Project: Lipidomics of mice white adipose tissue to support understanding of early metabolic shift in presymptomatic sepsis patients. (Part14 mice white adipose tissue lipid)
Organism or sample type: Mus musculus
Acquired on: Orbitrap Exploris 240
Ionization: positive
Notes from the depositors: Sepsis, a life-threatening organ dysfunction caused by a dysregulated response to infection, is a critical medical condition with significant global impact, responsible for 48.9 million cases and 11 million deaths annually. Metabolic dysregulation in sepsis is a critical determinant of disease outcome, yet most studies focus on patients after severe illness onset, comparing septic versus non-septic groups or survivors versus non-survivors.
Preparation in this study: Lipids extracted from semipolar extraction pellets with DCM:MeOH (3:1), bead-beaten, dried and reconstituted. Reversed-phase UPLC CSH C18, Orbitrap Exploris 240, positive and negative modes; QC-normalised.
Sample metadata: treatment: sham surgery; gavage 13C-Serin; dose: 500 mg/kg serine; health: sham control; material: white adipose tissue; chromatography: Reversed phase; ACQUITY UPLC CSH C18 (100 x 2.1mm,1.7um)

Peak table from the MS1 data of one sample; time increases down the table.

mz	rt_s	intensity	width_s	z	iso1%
580.530	595	9.4e5	9	1	46
582.509	595	6.8e5	10	1	49
547.434	595	8.3e5	11	1	39
690.567	597	2.4e6	12	1	46
746.629	597	1.2e6	12	1	48
695.522	597	9.3e5	12	1	46
718.603	597	1.0e6	11	1	51
610.505	597	8.5e5	11	1	56
750.544	601	3.4e6	11	1	56
484.472	601	7.2e5	16	1	38
733.623	601	7.0e5	13	-	-
479.446	602	1.3e6	11	1	36
496.472	602	1.0e6	11	-	-
662.572	602	8.6e5	11	1	47
627.438	602	6.9e5	11	-	-
538.519	603	1.1e6	12	-	-
524.504	603	8.1e5	9	1	35
552.535	604	1.1e6	11	-	-
564.535	604	9.0e5	12	1	48
768.554	605	1.4e6	11	1	54
494.465	605	7.1e5	14	-	-
794.606	605	5.8e6	10	1	47
692.583	605	3.5e6	12	1	49
748.585	605	3.3e6	14	1	47
726.543	605	3.0e6	10	1	44
748.645	605	1.7e6	10	1	50
697.535	605	1.2e6	9	1	54
734.629	605	9.6e5	18	1	39
870.552	605	6.9e5	11	1	57
720.610	606	1.3e6	13	1	39
674.536	606	1.1e6	12	1	48
493.462	607	1.6e6	16	-	-
984.236	608	2.9e6	10	1	87
224.128	608	9.0e5	212	-	-
515.444	608	8.7e5	13	1	40
631.514	608	7.8e5	19	-	-
582.546	608	7.1e5	10	1	54
688.528	609	3.0e6	10	1	41
824.557	609	1.6e6	10	1	52
475.451	609	1.1e6	10	1	33
